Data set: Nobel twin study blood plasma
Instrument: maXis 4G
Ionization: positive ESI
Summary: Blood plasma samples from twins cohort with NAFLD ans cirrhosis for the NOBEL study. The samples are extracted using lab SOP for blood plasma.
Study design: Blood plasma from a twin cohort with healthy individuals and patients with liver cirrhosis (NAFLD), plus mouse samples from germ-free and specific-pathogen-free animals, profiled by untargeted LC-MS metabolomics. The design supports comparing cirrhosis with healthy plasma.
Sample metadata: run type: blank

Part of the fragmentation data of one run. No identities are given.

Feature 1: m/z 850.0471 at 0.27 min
227.9268: 6; 245.9392: 11; 248.9148: 4; 319.9377: 5
320.9156: 7; 675.9761: 8; 676.9778: 4; 808.0005: 100
808.9994: 32; 850.0419: 18

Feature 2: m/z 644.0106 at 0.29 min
176.8752: 9; 188.9445: 13; 257.0030: 8; 278.9366: 9
305.9591: 13; 328.9463: 8; 375.9630: 10; 386.2622: 13
454.1948: 9; 644.0145: 100

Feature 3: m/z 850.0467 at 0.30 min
216.9544: 3; 227.9294: 3; 228.9118: 4; 235.9805: 3
319.9287: 5; 675.9772: 14; 807.9991: 100; 809.0036: 18
810.0113: 8; 850.0476: 17

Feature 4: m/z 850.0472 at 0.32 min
175.9913: 4; 225.9348: 5; 227.9283: 6; 232.9219: 4
431.9432: 4; 675.9838: 6; 807.9984: 100; 808.9983: 14
810.0078: 4; 850.0403: 11

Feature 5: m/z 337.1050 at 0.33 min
107.0871: 12; 147.1146: 13; 170.9657: 13; 173.0171: 15
183.9789: 13; 188.0641: 14; 206.9713: 15; 259.1589: 16
315.1616: 12; 337.1031: 100

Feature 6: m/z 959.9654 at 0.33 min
229.9155: 12; 337.1097: 14; 346.9994: 12; 508.9216: 15
531.2950: 12; 622.0394: 13; 785.0060: 12; 795.3844: 13
922.0186: 24; 957.9835: 100

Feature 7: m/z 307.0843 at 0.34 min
130.0535: 100; 133.0449: 17; 169.0128: 26; 180.0528: 15
185.9251: 16; 187.9202: 15; 209.0143: 18; 231.0431: 27
235.0242: 15; 237.0375: 16

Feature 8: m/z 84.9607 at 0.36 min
84.9615: 100

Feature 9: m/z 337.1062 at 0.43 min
169.0130: 75; 179.0018: 71; 185.8928: 71; 186.9500: 71
202.9606: 73; 231.0348: 86; 233.9945: 94; 239.2786: 65
262.9912: 100; 335.1697: 65

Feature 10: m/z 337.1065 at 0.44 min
160.0567: 20; 188.9305: 19; 192.8869: 19; 212.9648: 16
217.9895: 18; 234.9307: 20; 263.9483: 22; 272.9128: 16
325.9665: 24; 337.1083: 100

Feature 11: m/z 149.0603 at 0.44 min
84.9605: 100; 85.0801: 6; 88.9537: 11; 102.9735: 21
113.9645: 5; 121.9676: 5; 123.0407: 5; 126.0488: 6
129.9499: 6; 149.0604: 14

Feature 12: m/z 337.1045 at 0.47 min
175.0054: 7; 206.1895: 8; 233.0070: 10; 248.0465: 9
293.1925: 8; 297.1102: 8; 311.9390: 7; 314.2061: 9
319.1788: 9; 337.1095: 100

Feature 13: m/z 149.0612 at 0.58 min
84.9618: 100; 102.9703: 27; 107.0110: 6; 113.9885: 6
116.9626: 5; 129.0213: 6; 130.9637: 9; 131.9561: 5
134.0065: 5; 149.0586: 15

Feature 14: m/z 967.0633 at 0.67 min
216.9510: 26; 300.9051: 18; 472.9145: 18; 474.9423: 18
677.9809: 18; 789.9857: 19; 921.9437: 31; 922.0004: 100
923.0084: 24; 924.0238: 20

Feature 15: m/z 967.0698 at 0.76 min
229.9218: 17; 248.9197: 8; 391.0016: 11; 410.9458: 9
514.6851: 11; 654.1920: 9; 732.3736: 10; 921.6746: 10
922.0134: 100; 923.0223: 12

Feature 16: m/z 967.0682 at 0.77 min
229.9215: 14; 369.9237: 10; 439.7912: 12; 633.7902: 9
655.9744: 11; 750.4887: 12; 771.5956: 11; 789.9927: 12
922.0036: 100; 923.0156: 17

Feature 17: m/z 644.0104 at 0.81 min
127.0361: 17; 154.9212: 17; 280.8807: 13; 294.0364: 13
412.9110: 12; 428.8786: 17; 432.4628: 15; 489.4420: 16
536.3763: 14; 644.0069: 100

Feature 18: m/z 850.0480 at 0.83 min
245.9435: 8; 246.9994: 5; 248.9134: 8; 299.9330: 4
429.9599: 4; 543.9583: 9; 655.9781: 5; 808.0063: 100
808.9985: 16; 810.0264: 5

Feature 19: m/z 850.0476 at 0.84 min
227.9229: 7; 243.9412: 7; 246.9247: 5; 319.9341: 5
563.9574: 6; 675.9696: 7; 807.9977: 100; 808.9966: 20
810.0003: 4; 850.0446: 10

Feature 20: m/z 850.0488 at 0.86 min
247.9303: 4; 319.9362: 7; 390.9796: 5; 431.9471: 7
462.0085: 4; 675.9750: 5; 695.9958: 5; 808.0009: 100
809.0007: 17; 850.0544: 24

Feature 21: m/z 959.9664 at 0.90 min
244.0204: 21; 337.1080: 17; 402.8199: 29; 565.9633: 18
622.0237: 17; 707.6506: 17; 718.7813: 19; 815.2249: 17
922.0013: 56; 957.9846: 100

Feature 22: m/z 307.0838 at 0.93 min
76.0408: 18; 84.0437: 32; 130.0511: 100; 154.8856: 20
177.0311: 14; 191.0536: 18; 224.0629: 18; 231.0444: 54
235.0342: 15; 258.9596: 17

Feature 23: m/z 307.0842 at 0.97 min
76.0415: 30; 84.0450: 78; 130.0518: 100; 185.0409: 20
211.0171: 18; 231.0426: 27; 235.0226: 18; 237.0308: 14
238.0491: 15; 243.0487: 22

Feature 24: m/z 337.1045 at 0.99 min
105.0348: 11; 138.0948: 12; 158.9696: 14; 219.0901: 11
252.0353: 14; 256.1714: 15; 291.0176: 11; 311.1926: 16
331.2131: 13; 337.1060: 100

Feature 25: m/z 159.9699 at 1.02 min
97.0311: 12; 97.9687: 100; 99.0798: 14; 113.9640: 40
113.9813: 15; 136.9545: 13; 141.9575: 20; 142.9612: 24
148.9650: 14; 159.9714: 60

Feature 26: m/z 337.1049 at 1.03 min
84.9597: 9; 131.0430: 15; 171.0518: 14; 217.0625: 10
247.0109: 29; 260.1452: 11; 263.0120: 13; 265.0783: 13
309.0445: 12; 337.1043: 100

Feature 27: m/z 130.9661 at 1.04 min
84.9609: 100; 86.0981: 8; 92.0131: 9; 108.0522: 6
113.0620: 15; 126.0458: 7; 130.9675: 10

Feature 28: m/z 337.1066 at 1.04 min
79.0546: 10; 165.9798: 12; 211.0083: 14; 256.0935: 11
261.8578: 12; 264.9161: 12; 267.0610: 11; 290.0506: 10
335.1715: 11; 337.1087: 100

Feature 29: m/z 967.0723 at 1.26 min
172.9957: 14; 295.9150: 9; 299.9222: 16; 431.9391: 11
448.0284: 9; 517.9404: 12; 675.9821: 10; 682.0062: 9
922.0110: 100; 923.0156: 29

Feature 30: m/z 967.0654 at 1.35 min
338.8113: 11; 424.4070: 12; 438.8953: 11; 543.9474: 11
623.9134: 13; 677.9635: 12; 789.9771: 11; 841.3732: 11
922.0080: 100; 923.0018: 15

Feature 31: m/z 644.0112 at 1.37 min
131.0013: 8; 181.0773: 6; 264.9172: 8; 302.9396: 8
396.8449: 7; 425.0619: 6; 460.9654: 6; 500.9975: 10
569.0537: 7; 644.0085: 100

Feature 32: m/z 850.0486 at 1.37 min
182.9709: 6; 227.9285: 11; 299.9215: 7; 411.9361: 7
523.9691: 7; 695.9766: 5; 808.0029: 100; 809.0126: 18
810.0008: 5; 850.0562: 14

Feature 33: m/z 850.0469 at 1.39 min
227.9253: 18; 245.9365: 16; 317.9427: 9; 431.9453: 7
563.9680: 12; 675.9827: 19; 808.0002: 100; 808.9965: 8
809.0283: 10; 850.0458: 11

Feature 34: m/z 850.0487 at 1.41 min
212.9144: 9; 245.9407: 9; 319.9481: 6; 359.9406: 8
431.9567: 8; 563.9612: 6; 675.9749: 10; 808.0008: 100
808.9893: 15; 850.0428: 11

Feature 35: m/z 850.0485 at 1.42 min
227.9238: 16; 245.9365: 12; 248.9147: 9; 297.9363: 11
391.9373: 13; 563.9622: 9; 808.0079: 100; 808.0986: 8
809.0038: 36; 850.0410: 22

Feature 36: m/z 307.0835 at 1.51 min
84.0445: 46; 130.0508: 100; 131.0532: 16; 177.0325: 20
212.9252: 11; 231.0430: 35; 243.0433: 18; 267.0550: 19
276.0687: 15; 305.2420: 17

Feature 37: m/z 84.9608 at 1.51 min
84.9604: 100

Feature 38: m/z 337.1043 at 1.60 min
98.9764: 15; 179.0930: 25; 277.1781: 19; 279.1027: 14
286.9120: 15; 311.1356: 15; 313.0775: 14; 326.8818: 17
329.1966: 14; 337.1059: 100

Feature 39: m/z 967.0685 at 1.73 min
353.9832: 12; 453.9501: 12; 482.6815: 11; 548.7305: 11
575.8729: 10; 637.3915: 10; 693.8990: 10; 828.8051: 9
922.0045: 100; 923.0375: 25

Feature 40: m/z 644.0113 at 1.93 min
340.0592: 12; 383.0160: 14; 392.4420: 16; 410.9177: 14
496.8925: 12; 501.1021: 17; 508.1371: 21; 564.8228: 13
610.2862: 22; 644.0048: 100

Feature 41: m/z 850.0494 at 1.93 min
155.9840: 6; 227.9258: 6; 319.9309: 6; 342.9151: 5
543.9560: 7; 675.9852: 9; 694.0193: 6; 808.0012: 100
809.0078: 17; 850.0550: 20

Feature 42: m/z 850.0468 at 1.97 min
236.9614: 11; 245.9346: 9; 246.9235: 5; 317.9433: 6
320.9169: 5; 807.9286: 6; 808.0048: 100; 809.0021: 30
813.1414: 5; 850.0375: 24

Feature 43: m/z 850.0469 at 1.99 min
246.9225: 10; 267.9902: 8; 342.9361: 7; 432.9438: 8
440.9710: 8; 451.9469: 9; 658.2657: 7; 807.9971: 100
808.9951: 16; 850.0431: 25

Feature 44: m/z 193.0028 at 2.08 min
84.9591: 68; 100.9941: 24; 128.9906: 27; 135.0535: 22
148.9763: 54; 165.0061: 32; 166.9872: 22; 174.9924: 33
181.9538: 25; 193.0068: 100

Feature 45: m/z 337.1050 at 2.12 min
169.0197: 13; 174.9748: 13; 174.9882: 15; 185.8856: 14
210.0830: 14; 230.9274: 15; 249.2523: 15; 294.9700: 14
335.1640: 15; 337.1039: 100

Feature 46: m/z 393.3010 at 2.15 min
189.0345: 25; 198.8960: 18; 220.9637: 19; 274.9736: 25
281.1701: 20; 282.9236: 21; 306.1411: 19; 349.0203: 20
358.0288: 18; 393.3027: 100

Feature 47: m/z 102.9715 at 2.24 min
84.9606: 100; 88.0238: 5; 97.0304: 12; 102.9698: 7

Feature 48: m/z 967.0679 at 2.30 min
83.0246: 10; 217.9743: 11; 380.7380: 10; 433.9469: 17
484.8924: 13; 694.7474: 9; 745.9183: 10; 922.0015: 100
922.9991: 20; 941.2736: 10

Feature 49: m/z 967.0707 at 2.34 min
226.9546: 11; 301.9137: 11; 320.9198: 12; 321.9352: 24
396.7528: 11; 610.7292: 11; 648.4448: 12; 718.9628: 17
922.0057: 100; 923.0105: 26

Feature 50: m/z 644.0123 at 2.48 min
196.9476: 86; 210.0546: 76; 290.8984: 68; 313.2057: 62
321.8221: 100; 472.9272: 97; 478.7780: 78; 533.9512: 86
551.1876: 65; 566.4359: 89

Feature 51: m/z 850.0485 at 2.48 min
182.9788: 6; 185.9499: 8; 227.9254: 14; 247.9282: 6
675.9654: 10; 695.9953: 8; 807.9947: 100; 808.9921: 13
809.9903: 6; 850.0470: 21

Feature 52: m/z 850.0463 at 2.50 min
227.9283: 9; 232.9229: 8; 310.9838: 9; 320.9205: 12
563.9692: 9; 675.9840: 17; 807.9996: 100; 808.1696: 9
809.0012: 11; 850.0508: 31

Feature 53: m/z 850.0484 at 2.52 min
227.9290: 8; 327.9887: 7; 341.9010: 5; 598.9504: 4
670.1605: 5; 675.9812: 11; 807.9994: 100; 809.0104: 9
810.0054: 5; 850.0430: 10

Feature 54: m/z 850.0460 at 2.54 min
175.9906: 8; 245.9355: 18; 399.9788: 8; 451.9498: 8
675.9743: 8; 807.9977: 100; 808.5986: 8; 809.0062: 31
810.0100: 11; 850.0521: 22

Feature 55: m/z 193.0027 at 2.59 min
84.9615: 100; 100.9896: 36; 128.9899: 35; 135.0439: 31
159.0483: 24; 163.9455: 18; 164.9841: 21; 165.0096: 54
174.9916: 28; 193.0045: 65

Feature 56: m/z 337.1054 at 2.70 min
111.0124: 14; 157.1010: 15; 163.1496: 15; 196.9584: 16
232.0538: 16; 237.8673: 14; 247.0121: 16; 307.9352: 16
334.4031: 18; 337.1049: 100

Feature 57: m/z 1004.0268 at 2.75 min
84.0808: 11; 86.0996: 8; 342.9081: 6; 410.8236: 10
784.6157: 8; 808.6846: 6; 837.6600: 6; 943.9985: 100
945.0044: 29; 946.0005: 8

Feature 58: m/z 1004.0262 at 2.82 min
283.8916: 6; 448.4578: 6; 451.9237: 6; 582.7770: 6
683.7406: 6; 707.6801: 6; 833.3940: 7; 943.9861: 100
944.0891: 9; 945.0035: 33

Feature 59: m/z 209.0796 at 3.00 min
84.9630: 29; 117.9853: 11; 125.9901: 21; 143.9986: 12
165.1046: 12; 176.1016: 15; 184.9886: 14; 193.9802: 12
198.9376: 12; 209.0790: 100

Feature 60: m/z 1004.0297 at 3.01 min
305.0739: 8; 444.8472: 11; 457.9910: 10; 468.4156: 12
578.2855: 10; 729.9403: 8; 827.6178: 12; 943.8469: 9
943.9976: 100; 945.0170: 19

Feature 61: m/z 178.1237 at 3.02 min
100.0791: 8; 118.0275: 7; 119.0498: 28; 129.0920: 6
131.9232: 6; 132.0064: 12; 149.0136: 27; 150.0128: 18
167.0219: 11; 178.1243: 100

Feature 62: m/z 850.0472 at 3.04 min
155.9834: 6; 175.9873: 12; 337.9386: 7; 359.9435: 6
583.9843: 10; 675.9989: 14; 808.0032: 100; 809.0026: 24
810.0070: 7; 850.0428: 19

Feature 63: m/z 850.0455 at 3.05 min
143.0016: 8; 246.9226: 14; 319.9402: 12; 492.8755: 11
583.9756: 11; 675.9701: 8; 807.9995: 100; 809.0062: 28
810.0030: 9; 850.0499: 31

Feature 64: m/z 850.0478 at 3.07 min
155.9862: 8; 245.9381: 14; 287.9571: 7; 299.9232: 10
319.9353: 19; 431.9514: 13; 675.9753: 8; 807.9981: 100
808.9996: 23; 810.0242: 7

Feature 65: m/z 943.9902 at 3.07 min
303.0513: 12; 304.7788: 11; 503.7923: 12; 512.8995: 11
550.8914: 14; 585.2454: 13; 677.6544: 12; 767.7548: 13
799.9437: 13; 943.9894: 100

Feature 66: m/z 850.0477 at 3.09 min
233.9115: 5; 245.9369: 5; 248.9211: 5; 360.9212: 6
606.4517: 5; 675.9738: 7; 807.9998: 100; 808.0748: 6
809.0039: 12; 850.0381: 9

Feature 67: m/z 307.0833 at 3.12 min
84.0457: 97; 130.0515: 100; 131.0561: 25; 177.0364: 34
209.0840: 19; 211.0231: 17; 218.8712: 17; 224.0560: 42
231.0416: 34; 244.0458: 24

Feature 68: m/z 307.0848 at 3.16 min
84.0465: 69; 130.0501: 100; 177.0353: 31; 179.0501: 23
211.0235: 18; 212.0641: 21; 226.9596: 17; 228.9592: 16
233.0668: 25; 269.0354: 16

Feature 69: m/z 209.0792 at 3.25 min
112.0302: 6; 125.9873: 10; 127.9911: 6; 149.0600: 7
168.0231: 5; 176.1151: 6; 178.0782: 7; 185.0125: 7
186.0067: 6; 209.0790: 100

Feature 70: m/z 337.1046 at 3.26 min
144.0079: 15; 181.0869: 15; 197.0282: 15; 207.9549: 17
241.1973: 16; 255.0641: 13; 292.9466: 14; 309.0761: 14
328.9627: 15; 337.1026: 100

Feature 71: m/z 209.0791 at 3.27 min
84.9618: 19; 125.9882: 12; 141.0513: 9; 143.9975: 20
162.0083: 13; 165.0082: 8; 166.9702: 9; 177.0268: 9
184.9707: 8; 209.0786: 100

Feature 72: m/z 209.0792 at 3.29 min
81.0693: 8; 84.9599: 12; 123.0415: 12; 125.9860: 7
145.0040: 13; 174.0529: 8; 178.9992: 7; 186.0164: 7
190.9668: 10; 209.0804: 100

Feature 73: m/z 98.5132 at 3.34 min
77.9971: 27; 87.0053: 100; 88.0447: 9

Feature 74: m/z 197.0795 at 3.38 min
106.0276: 9; 123.0417: 41; 132.0437: 12; 139.0352: 13
154.9807: 8; 160.0645: 9; 164.9723: 10; 169.0146: 9
179.1082: 13; 197.0798: 100

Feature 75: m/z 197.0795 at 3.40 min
83.0137: 10; 84.9600: 8; 123.0430: 11; 139.0756: 7
174.9733: 8; 179.0633: 11; 181.1223: 7; 183.9703: 7
195.1073: 10; 197.0785: 100

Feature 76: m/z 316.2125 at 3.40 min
82.9467: 11; 105.0329: 14; 117.0725: 13; 141.0209: 12
149.0611: 25; 159.0620: 15; 199.9496: 17; 216.1234: 35
245.0785: 19; 316.2127: 100

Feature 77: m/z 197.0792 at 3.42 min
115.9612: 14; 121.9854: 10; 123.0454: 15; 124.0462: 10
125.0219: 10; 126.9598: 13; 137.0993: 10; 151.9804: 11
161.1363: 13; 197.0803: 100

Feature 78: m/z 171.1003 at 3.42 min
100.9914: 8; 110.0695: 14; 115.9464: 7; 117.0198: 9
128.0703: 7; 131.9281: 6; 146.9975: 11; 156.0653: 8
161.0221: 7; 171.0998: 100

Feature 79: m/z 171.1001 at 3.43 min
84.9602: 9; 110.9399: 9; 115.0230: 7; 124.0289: 7
125.0388: 7; 125.0991: 7; 142.0875: 11; 150.0151: 21
165.0051: 7; 171.1010: 100

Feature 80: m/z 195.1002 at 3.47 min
113.9403: 18; 135.0470: 35; 139.0351: 23; 165.0032: 27
166.1107: 19; 176.9558: 17; 176.9803: 21; 182.9973: 16
185.0289: 24; 195.1014: 100

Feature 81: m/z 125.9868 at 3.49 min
84.9618: 100; 86.9759: 10; 99.0207: 10; 102.9689: 8
103.0468: 11; 104.9497: 5; 110.9710: 6; 115.0302: 11
116.9733: 6; 121.0529: 18

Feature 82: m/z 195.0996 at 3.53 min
83.0152: 9; 108.9610: 8; 131.9745: 8; 135.0446: 26
137.0617: 12; 159.0460: 9; 159.0810: 12; 171.9946: 10
184.0789: 11; 195.0998: 100

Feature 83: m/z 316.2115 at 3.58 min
81.0680: 12; 102.0933: 43; 105.0333: 15; 149.0603: 21
150.0583: 13; 166.0215: 15; 224.9326: 15; 252.9835: 16
258.0084: 11; 316.2137: 100

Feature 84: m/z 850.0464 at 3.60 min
227.9280: 10; 245.9397: 8; 246.9190: 12; 249.8988: 7
299.9226: 5; 611.3677: 6; 675.9790: 12; 807.9996: 100
809.0143: 10; 850.0585: 14

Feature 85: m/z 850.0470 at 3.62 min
164.9621: 6; 175.9898: 10; 212.9193: 7; 319.9285: 8
412.9343: 6; 518.8165: 7; 563.9727: 9; 675.9749: 10
808.0060: 100; 809.0333: 16

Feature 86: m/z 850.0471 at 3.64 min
167.9389: 14; 247.0320: 9; 248.9180: 12; 359.9460: 12
523.9488: 9; 563.9763: 9; 575.8947: 8; 675.9854: 16
808.0020: 100; 809.0002: 22

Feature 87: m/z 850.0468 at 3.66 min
237.9435: 7; 254.9529: 7; 299.9289: 8; 306.9814: 7
359.9528: 9; 564.9687: 7; 675.9818: 9; 808.0023: 100
808.9999: 17; 850.0413: 15

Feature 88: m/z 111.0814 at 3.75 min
77.9993: 26; 87.0053: 100; 88.0047: 10; 90.9570: 9
93.0462: 14; 96.0104: 34; 97.0096: 21; 99.0128: 23
105.0161: 10; 111.0805: 78

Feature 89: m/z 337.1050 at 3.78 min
211.0923: 9; 221.9945: 8; 254.0071: 9; 260.0171: 8
263.0041: 8; 269.9819: 8; 277.1025: 8; 290.8788: 14
295.9806: 12; 337.1049: 100

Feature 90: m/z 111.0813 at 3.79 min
77.9996: 47; 81.0737: 13; 81.9372: 6; 83.9953: 15
87.0076: 62; 96.0109: 52; 98.0139: 16; 106.0293: 17
111.0810: 100

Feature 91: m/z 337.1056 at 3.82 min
101.0604: 10; 132.9680: 9; 179.0447: 8; 185.0484: 9
193.0821: 10; 225.0198: 8; 259.0903: 7; 284.0506: 8
326.9157: 8; 337.1050: 100

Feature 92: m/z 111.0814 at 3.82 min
87.0045: 100; 88.0036: 10; 88.0268: 8; 90.0074: 8
96.0086: 33; 96.1054: 11; 97.0094: 32; 97.0304: 8
109.0667: 14; 111.0818: 57

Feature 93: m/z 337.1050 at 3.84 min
170.1197: 12; 212.9179: 13; 246.0278: 12; 247.0232: 13
249.0473: 12; 256.8341: 15; 300.1139: 12; 300.1455: 14
319.1124: 14; 337.1081: 100

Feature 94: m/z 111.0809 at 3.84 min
78.0006: 24; 79.0180: 7; 82.9973: 13; 87.0052: 100
88.0241: 24; 96.0114: 39; 98.0073: 9; 100.9342: 10
106.0226: 7; 111.0794: 24

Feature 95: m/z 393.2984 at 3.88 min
141.0836: 11; 173.1336: 12; 179.0709: 11; 211.1400: 11
257.0781: 14; 311.1708: 13; 333.0292: 11; 373.0070: 14
378.1425: 14; 393.3006: 100

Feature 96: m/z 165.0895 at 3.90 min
84.9610: 100; 124.0933: 11; 131.0042: 12; 137.0283: 15
143.0468: 13; 143.9957: 13; 145.0550: 12; 145.9327: 11
150.9620: 13; 157.0155: 11

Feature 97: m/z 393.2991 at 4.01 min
189.0098: 24; 205.0553: 16; 212.9528: 21; 254.0017: 16
271.0029: 20; 310.3830: 19; 326.0541: 18; 347.0023: 19
373.9257: 21; 393.3023: 100

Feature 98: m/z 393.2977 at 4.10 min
99.9885: 14; 112.0631: 13; 120.9836: 13; 149.0211: 24
164.9681: 15; 185.0107: 14; 197.0295: 14; 239.9536: 16
257.0745: 13; 393.2943: 100

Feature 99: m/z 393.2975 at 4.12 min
105.9806: 25; 149.0232: 29; 151.0320: 22; 156.9182: 19
267.9889: 19; 300.9172: 24; 339.0038: 19; 362.9473: 22
391.1263: 21; 393.2942: 100

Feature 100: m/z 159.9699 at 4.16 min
100.0778: 8; 101.0591: 23; 102.0606: 9; 115.9713: 8
128.0655: 9; 128.9505: 8; 129.0569: 100; 130.0290: 10
135.9724: 13; 141.0929: 12
